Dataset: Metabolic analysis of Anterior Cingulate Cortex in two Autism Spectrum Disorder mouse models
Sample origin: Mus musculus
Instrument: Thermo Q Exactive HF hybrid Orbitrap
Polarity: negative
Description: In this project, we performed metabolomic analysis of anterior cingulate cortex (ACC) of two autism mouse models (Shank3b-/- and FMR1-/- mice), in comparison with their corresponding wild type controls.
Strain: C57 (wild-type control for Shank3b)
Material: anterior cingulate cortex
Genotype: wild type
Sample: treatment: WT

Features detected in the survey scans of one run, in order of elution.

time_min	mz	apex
14.66	758.336	2.1e5
14.66	214.860	1.9e5
14.67	364.204	7.6e5
14.67	349.224	7.0e5
14.67	454.256	6.9e5
14.67	131.945	5.7e5
14.67	425.220	5.1e5
14.67	842.484	3.0e5
14.67	439.183	2.9e5
14.67	439.236	2.8e5
14.67	485.226	2.5e5
14.67	639.224	2.5e5
14.67	338.208	2.4e5
14.67	474.210	2.1e5
14.67	134.993	2.1e5
14.67	490.126	1.9e5
14.67	181.035	1.8e5
14.67	186.974	1.8e5
14.69	108.997	1.1e6
14.69	594.343	1.0e6
14.69	502.295	9.4e5
14.69	498.154	9.3e5
14.69	357.170	8.7e5
14.69	601.365	7.5e5
14.69	338.270	7.2e5
14.69	479.142	5.8e5
14.69	499.152	5.7e5
14.69	168.963	5.3e5
14.69	403.196	5.0e5
14.69	645.391	4.9e5
14.69	464.129	4.7e5
14.69	624.354	4.6e5
14.69	790.563	4.5e5
14.69	200.990	4.4e5
14.69	182.979	4.3e5
14.69	505.138	3.8e5
14.69	499.218	3.5e5
14.69	531.232	3.5e5
14.69	566.229	3.4e5
14.69	582.343	3.2e5
14.69	359.167	3.1e5
14.69	401.178	2.6e5
14.69	527.299	2.4e5
14.69	101.925	2.2e5
14.69	550.316	2.2e5
14.69	171.140	2.0e5
14.69	455.252	1.9e5
14.69	809.329	1.9e5
14.69	441.218	1.8e5
14.71	158.939	1.0e6
14.71	455.211	6.4e5
14.71	353.216	6.3e5
14.71	518.290	5.6e5
14.71	454.214	5.3e5
14.71	435.204	4.4e5
14.71	491.122	4.2e5
14.71	456.210	3.6e5
14.71	498.221	3.4e5
14.71	469.226	2.7e5
14.71	128.950	2.7e5
14.71	509.132	2.7e5
14.71	411.205	2.3e5
14.71	478.145	1.9e5
14.71	375.202	1.9e5
14.71	497.223	1.7e5
14.71	548.149	1.5e5
14.71	676.384	1.3e5
14.72	355.322	8.0e5
14.72	421.136	7.7e5
14.72	536.300	7.3e5
14.72	651.450	7.0e5
14.72	638.369	6.7e5
14.72	230.870	4.7e5
14.72	292.229	4.2e5
14.72	409.247	4.1e5
14.72	313.222	3.9e5
14.72	201.859	3.7e5
14.72	217.854	3.1e5
14.72	481.207	2.7e5
14.72	457.206	2.6e5
14.72	549.146	2.6e5
14.72	419.125	2.5e5
14.72	133.010	2.5e5
14.72	130.018	2.4e5
14.72	323.260	2.3e5
14.72	198.865	1.8e5
14.72	228.206	1.6e5
14.72	579.351	1.5e5
14.72	231.051	1.3e5
14.74	652.385	1.0e6
14.74	437.292	8.0e5
14.74	726.422	5.0e5
14.74	115.943	4.8e5
14.74	435.134	4.4e5
14.74	153.016	3.4e5
14.74	395.218	3.3e5
14.74	398.229	3.0e5
14.74	585.306	3.0e5
14.74	203.946	3.0e5
14.74	115.916	2.8e5
